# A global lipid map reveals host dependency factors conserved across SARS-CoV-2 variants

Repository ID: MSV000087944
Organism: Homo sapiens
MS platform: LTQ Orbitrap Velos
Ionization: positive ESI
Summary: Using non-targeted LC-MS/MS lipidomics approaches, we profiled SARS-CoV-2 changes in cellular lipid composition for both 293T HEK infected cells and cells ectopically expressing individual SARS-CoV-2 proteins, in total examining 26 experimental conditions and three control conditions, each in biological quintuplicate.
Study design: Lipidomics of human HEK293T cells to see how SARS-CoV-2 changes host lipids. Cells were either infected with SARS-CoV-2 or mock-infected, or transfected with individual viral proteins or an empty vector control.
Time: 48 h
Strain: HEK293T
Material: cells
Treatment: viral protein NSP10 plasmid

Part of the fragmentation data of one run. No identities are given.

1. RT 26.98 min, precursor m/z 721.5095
mz: 703.7756, int: 100
mz: 184.1162, int: 69
mz: 702.7929, int: 50
mz: 661.7701, int: 36
mz: 437.2849, int: 33
mz: 660.9963, int: 32
mz: 663.7236, int: 24
mz: 595.6396, int: 23
mz: 382.4241, int: 18
mz: 580.7422, int: 16
mz: 647.5651, int: 15
mz: 704.7632, int: 15
mz: 685.6821, int: 14
mz: 597.5947, int: 14
mz: 351.4268, int: 14
mz: 623.7212, int: 13
mz: 579.2256, int: 12
mz: 571.1307, int: 12
mz: 594.5246, int: 12
mz: 607.3649, int: 11
mz: 575.6009, int: 11
mz: 687.7614, int: 10
mz: 713.7936, int: 10
mz: 526.2177, int: 10
mz: 678.8348, int: 9
mz: 185.0832, int: 9
mz: 605.7246, int: 9
mz: 565.3682, int: 9

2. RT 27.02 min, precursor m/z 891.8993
mz: 341.3541, int: 100
mz: 605.6010, int: 73
mz: 338.3072, int: 15
mz: 268.3012, int: 7
mz: 891.9004, int: 4

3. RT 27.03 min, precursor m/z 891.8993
mz: 341.6673, int: 100
mz: 605.7108, int: 77
mz: 606.3181, int: 41
mz: 268.3288, int: 4

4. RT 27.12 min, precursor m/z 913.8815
mz: 627.6851, int: 100
mz: 341.4036, int: 66
mz: 897.0126, int: 46
mz: 896.0029, int: 43
mz: 841.0284, int: 34
mz: 631.6024, int: 31
mz: 842.0514, int: 12

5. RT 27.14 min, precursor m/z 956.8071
mz: 657.7231, int: 100
mz: 718.8159, int: 59
mz: 938.9622, int: 50
mz: 478.4075, int: 43
mz: 700.8083, int: 37
mz: 896.8969, int: 30
mz: 658.7330, int: 25
mz: 773.9830, int: 23
mz: 910.8992, int: 20
mz: 524.5361, int: 18
mz: 913.8842, int: 17
mz: 496.4101, int: 16
mz: 717.8940, int: 14
mz: 937.9783, int: 12
mz: 746.5905, int: 11
mz: 616.6964, int: 10
mz: 874.9540, int: 9
mz: 644.7155, int: 8
mz: 939.7991, int: 8
mz: 673.7646, int: 8
mz: 925.2048, int: 7
mz: 701.7696, int: 7
mz: 692.6836, int: 7
mz: 601.5920, int: 7
mz: 319.8737, int: 7
mz: 671.7591, int: 6
mz: 914.9606, int: 6
mz: 308.2972, int: 6

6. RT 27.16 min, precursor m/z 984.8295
mz: 938.9218, int: 100
mz: 732.6089, int: 59
mz: 966.0214, int: 57
mz: 719.6663, int: 56
mz: 731.5716, int: 51
mz: 506.3448, int: 46
mz: 924.8457, int: 43
mz: 720.7365, int: 34
mz: 967.8950, int: 33
mz: 967.0070, int: 30
mz: 523.5500, int: 28
mz: 441.2147, int: 27
mz: 941.8868, int: 25
mz: 702.6666, int: 21
mz: 902.4388, int: 19
mz: 773.5529, int: 18

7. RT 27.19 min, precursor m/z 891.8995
mz: 341.3538, int: 100
mz: 605.6003, int: 72
mz: 338.3069, int: 14
mz: 268.3009, int: 7
mz: 891.9006, int: 4
mz: 341.4150, int: 1

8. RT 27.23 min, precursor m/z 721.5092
mz: 703.7068, int: 100
mz: 183.9837, int: 82
mz: 702.7809, int: 60
mz: 661.5130, int: 46
mz: 397.3945, int: 42
mz: 366.3973, int: 41
mz: 435.3265, int: 29
mz: 631.2211, int: 28
mz: 660.2549, int: 26
mz: 464.4885, int: 23
mz: 365.4045, int: 20
mz: 382.4240, int: 19
mz: 653.1022, int: 19
mz: 185.0864, int: 19
mz: 605.5504, int: 17
mz: 633.4575, int: 17
mz: 552.6393, int: 16
mz: 581.5543, int: 16
mz: 597.5242, int: 16
mz: 595.5565, int: 15
mz: 663.6232, int: 15
mz: 362.4297, int: 15
mz: 638.8048, int: 15
mz: 437.3359, int: 13
mz: 364.3746, int: 13
mz: 636.4375, int: 13
mz: 491.5079, int: 12
mz: 603.1365, int: 12

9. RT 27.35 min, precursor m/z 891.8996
mz: 341.3543, int: 100
mz: 605.6013, int: 74
mz: 338.3074, int: 13
mz: 268.3014, int: 6
mz: 891.9012, int: 5
mz: 606.6064, int: 1

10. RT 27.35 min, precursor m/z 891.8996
mz: 341.6924, int: 100
mz: 605.7666, int: 84
mz: 606.3722, int: 34

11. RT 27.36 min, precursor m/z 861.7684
mz: 605.5152, int: 100
mz: 198.1872, int: 85
mz: 633.5497, int: 68
mz: 184.0749, int: 58
mz: 341.3557, int: 54
mz: 801.6981, int: 53
mz: 725.4481, int: 44
mz: 228.1497, int: 34
mz: 290.9717, int: 33
mz: 580.4050, int: 33
mz: 846.5377, int: 32
mz: 571.5377, int: 29
mz: 493.4407, int: 29
mz: 458.9711, int: 28
mz: 130.8336, int: 28
mz: 102.8689, int: 27
mz: 96.0464, int: 27

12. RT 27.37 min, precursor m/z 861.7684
mz: 861.7770, int: 100
mz: 446.6846, int: 21
mz: 605.5301, int: 18
mz: 633.5045, int: 16
mz: 801.7334, int: 11
mz: 634.5542, int: 9
mz: 800.7873, int: 7
mz: 843.6533, int: 6
mz: 844.7973, int: 6
mz: 606.5708, int: 6
mz: 588.6385, int: 3
mz: 802.6545, int: 3
mz: 575.6573, int: 3
mz: 603.5725, int: 3
mz: 577.7360, int: 3
mz: 339.3460, int: 2
mz: 562.6297, int: 2
mz: 591.6757, int: 2
mz: 349.3770, int: 2
mz: 356.4344, int: 2
mz: 549.5453, int: 2
mz: 538.3737, int: 2
mz: 592.5765, int: 2
mz: 547.6492, int: 2
mz: 589.6035, int: 2
mz: 563.6220, int: 2
mz: 803.6123, int: 2
mz: 341.3653, int: 2

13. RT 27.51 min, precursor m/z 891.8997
mz: 605.7299, int: 100
mz: 606.3568, int: 33
mz: 268.3055, int: 6
mz: 873.9127, int: 1

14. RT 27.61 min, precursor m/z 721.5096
mz: 661.6470, int: 100
mz: 184.0960, int: 96
mz: 703.7759, int: 93
mz: 663.6918, int: 85
mz: 575.6663, int: 68
mz: 397.3898, int: 44
mz: 364.4504, int: 43
mz: 597.5464, int: 42
mz: 702.7959, int: 40
mz: 677.9600, int: 30
mz: 712.6846, int: 30
mz: 580.8795, int: 28
mz: 685.6075, int: 26
mz: 338.8140, int: 22
mz: 636.4194, int: 22
mz: 185.0842, int: 21
mz: 622.8484, int: 21
mz: 437.2886, int: 21
mz: 643.8814, int: 21
mz: 581.6740, int: 20
mz: 465.3823, int: 19
mz: 646.7717, int: 19
mz: 399.0160, int: 19
mz: 639.6439, int: 19
mz: 356.3608, int: 17
mz: 601.5867, int: 17
mz: 669.6478, int: 16
mz: 344.2562, int: 16

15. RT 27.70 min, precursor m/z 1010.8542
mz: 1010.8673, int: 100
mz: 746.7751, int: 40
mz: 504.3822, int: 22
mz: 950.8907, int: 20
mz: 993.0617, int: 10
mz: 952.9261, int: 10
mz: 827.9755, int: 9
mz: 949.9013, int: 9
mz: 728.6891, int: 6
mz: 992.3707, int: 6
mz: 951.9257, int: 6
mz: 1009.2451, int: 5
mz: 826.6921, int: 5
mz: 774.7521, int: 5
mz: 975.5464, int: 4
mz: 925.3515, int: 3
mz: 802.0343, int: 3
mz: 894.8365, int: 3
mz: 998.6238, int: 3
mz: 825.8949, int: 3
mz: 994.1976, int: 2
mz: 906.7254, int: 2
mz: 611.7973, int: 2
mz: 724.8447, int: 2
mz: 913.8419, int: 2
mz: 893.0550, int: 2
mz: 730.6404, int: 2
mz: 878.0193, int: 2

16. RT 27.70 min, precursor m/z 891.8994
mz: 341.3542, int: 100
mz: 605.6011, int: 73
mz: 338.3072, int: 13
mz: 268.3012, int: 6
mz: 891.9013, int: 5

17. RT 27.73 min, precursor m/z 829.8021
mz: 570.5504, int: 100
mz: 523.4749, int: 41
mz: 225.2225, int: 13
mz: 272.2979, int: 9
mz: 95.0860, int: 7
mz: 109.1017, int: 5
mz: 123.1175, int: 3
mz: 299.2597, int: 3
mz: 254.2873, int: 2
mz: 135.1176, int: 2
mz: 121.1018, int: 2
mz: 97.1019, int: 2
mz: 111.1176, int: 2
mz: 137.1333, int: 2
mz: 149.1334, int: 1
mz: 524.4796, int: 1
mz: 207.2116, int: 1
mz: 569.5443, int: 1
mz: 346.3348, int: 1

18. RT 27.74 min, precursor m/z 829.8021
mz: 570.7494, int: 100
mz: 523.8214, int: 99
mz: 571.3790, int: 39
mz: 569.8347, int: 17
mz: 812.7586, int: 7
mz: 524.6163, int: 1
mz: 572.6397, int: 1
mz: 600.5628, int: 1

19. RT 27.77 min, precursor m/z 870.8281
mz: 515.2251, int: 100
mz: 551.7598, int: 75
mz: 797.0005, int: 69
mz: 597.5820, int: 52
mz: 756.9318, int: 48
mz: 824.7765, int: 45
mz: 726.9944, int: 41
mz: 518.0601, int: 36
mz: 514.6146, int: 33
mz: 853.0266, int: 32
mz: 464.4234, int: 31
mz: 701.9405, int: 25
mz: 794.9249, int: 22
mz: 343.3876, int: 21
mz: 321.2893, int: 19
mz: 851.7308, int: 16
mz: 520.7842, int: 9

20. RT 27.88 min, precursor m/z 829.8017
mz: 570.6290, int: 100
mz: 523.5216, int: 26
mz: 572.5187, int: 17
mz: 571.5060, int: 9
mz: 569.8221, int: 8
mz: 573.5165, int: 7
mz: 600.5450, int: 6
mz: 574.5072, int: 5
mz: 829.7966, int: 5
mz: 546.5470, int: 4
mz: 812.8549, int: 3
mz: 545.5382, int: 2
mz: 550.5685, int: 2
mz: 599.5724, int: 2
mz: 575.5470, int: 2
mz: 601.5049, int: 1
mz: 524.6129, int: 1

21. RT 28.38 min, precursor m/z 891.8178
mz: 341.3536, int: 100
mz: 605.5998, int: 75
mz: 592.5400, int: 15
mz: 338.3062, int: 12
mz: 591.5359, int: 7
mz: 604.5395, int: 6
mz: 268.3010, int: 6
mz: 95.0858, int: 3
mz: 603.5355, int: 3
mz: 265.2536, int: 3
mz: 97.1014, int: 2
mz: 109.1013, int: 2
mz: 618.5556, int: 2
mz: 578.5255, int: 1

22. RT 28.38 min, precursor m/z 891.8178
mz: 605.6849, int: 100
mz: 592.6224, int: 98
mz: 341.4210, int: 64
mz: 591.5739, int: 55
mz: 604.6431, int: 42
mz: 603.6600, int: 23
mz: 874.8768, int: 20
mz: 578.6240, int: 18
mz: 618.6630, int: 12
mz: 577.6277, int: 6
mz: 564.6190, int: 5
mz: 617.6110, int: 5
mz: 620.6669, int: 5
mz: 268.3104, int: 4
mz: 563.6187, int: 3
mz: 606.6042, int: 3
mz: 873.7617, int: 3
mz: 576.6615, int: 2
mz: 632.6859, int: 2
mz: 575.6136, int: 1
mz: 589.7147, int: 1
mz: 619.6800, int: 1
mz: 856.6934, int: 1

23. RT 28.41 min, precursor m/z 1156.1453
mz: 605.5992, int: 100
mz: 338.3065, int: 16
mz: 606.6015, int: 13
mz: 268.3018, int: 9
mz: 607.6091, int: 6
mz: 587.5845, int: 4
mz: 588.5961, int: 4
mz: 816.6661, int: 3
mz: 940.4250, int: 3
mz: 717.3202, int: 3
mz: 701.1413, int: 3
mz: 1028.2688, int: 3
mz: 1126.4482, int: 3
mz: 1112.4536, int: 3
mz: 605.5206, int: 3
mz: 755.3637, int: 2
mz: 91.0866, int: 2
mz: 302.0248, int: 2
mz: 243.8348, int: 2
mz: 432.2553, int: 2
mz: 427.0531, int: 2
mz: 458.4108, int: 2
mz: 1028.4403, int: 2
mz: 964.3924, int: 2
mz: 478.1209, int: 2
mz: 222.1748, int: 2
mz: 790.3460, int: 2
mz: 275.8212, int: 2

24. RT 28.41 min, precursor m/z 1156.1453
mz: 605.7518, int: 100
mz: 606.7678, int: 82
mz: 338.3882, int: 26
mz: 1138.2261, int: 12
mz: 1139.2191, int: 4
mz: 587.7122, int: 3
mz: 339.3535, int: 2
mz: 1137.6040, int: 2

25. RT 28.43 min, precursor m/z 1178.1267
mz: 1178.1271, int: 100
mz: 130.9037, int: 6
mz: 131.0151, int: 5
mz: 131.1265, int: 2
mz: 1160.1177, int: 1
mz: 840.8254, int: 1

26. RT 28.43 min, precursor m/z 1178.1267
mz: 1160.4491, int: 100
mz: 841.0733, int: 72
mz: 1161.4099, int: 72
mz: 842.0903, int: 27
mz: 1162.4407, int: 26
mz: 605.7828, int: 12

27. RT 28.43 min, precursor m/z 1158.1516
mz: 606.6043, int: 100
mz: 605.6015, int: 70
mz: 607.6075, int: 27
mz: 338.3071, int: 26
mz: 339.3104, int: 14
mz: 268.3014, int: 11
mz: 269.3047, int: 5
mz: 1158.1523, int: 3
mz: 608.6103, int: 2
mz: 340.3135, int: 2
mz: 588.5944, int: 1
mz: 606.4572, int: 1

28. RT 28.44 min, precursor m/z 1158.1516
mz: 606.8018, int: 100
mz: 607.8575, int: 73
mz: 605.8454, int: 61
mz: 1139.2284, int: 15
mz: 1140.2346, int: 6
mz: 588.8145, int: 2
mz: 587.8107, int: 2

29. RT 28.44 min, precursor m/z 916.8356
mz: 101.8636, int: 100
mz: 341.3556, int: 96
mz: 617.5580, int: 89
mz: 630.6083, int: 80
mz: 342.3588, int: 49
mz: 101.8758, int: 47
mz: 540.7160, int: 41
mz: 634.5219, int: 41
mz: 575.8075, int: 33
mz: 184.0743, int: 32
mz: 633.5242, int: 32
mz: 391.3324, int: 32
mz: 90.0444, int: 31
mz: 603.5447, int: 31
mz: 879.5957, int: 31
mz: 612.5463, int: 29
mz: 272.2665, int: 28
mz: 226.1311, int: 28
mz: 726.4705, int: 27
mz: 458.4482, int: 27
mz: 294.0327, int: 26
mz: 471.0461, int: 26
mz: 308.6919, int: 25
mz: 481.3022, int: 25
mz: 196.9373, int: 25
mz: 196.9719, int: 23
mz: 112.9323, int: 22

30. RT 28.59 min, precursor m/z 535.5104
mz: 281.2911, int: 100
mz: 225.2174, int: 58
mz: 517.5527, int: 57
mz: 307.2848, int: 49
mz: 295.3042, int: 38
mz: 169.2209, int: 35
mz: 155.0791, int: 34
mz: 113.1310, int: 31
mz: 135.1288, int: 25
mz: 289.3076, int: 24
mz: 137.0773, int: 22
mz: 141.1480, int: 21
mz: 283.0730, int: 18
mz: 163.0859, int: 16
mz: 299.1761, int: 16
mz: 127.1292, int: 15
mz: 279.2758, int: 14
mz: 121.1028, int: 14
mz: 461.4757, int: 13
mz: 267.2157, int: 13
mz: 183.1305, int: 12
mz: 261.2800, int: 11
mz: 345.3044, int: 11
mz: 205.2184, int: 10
mz: 477.3159, int: 10
mz: 507.3521, int: 9
mz: 293.3262, int: 9
mz: 295.9220, int: 9
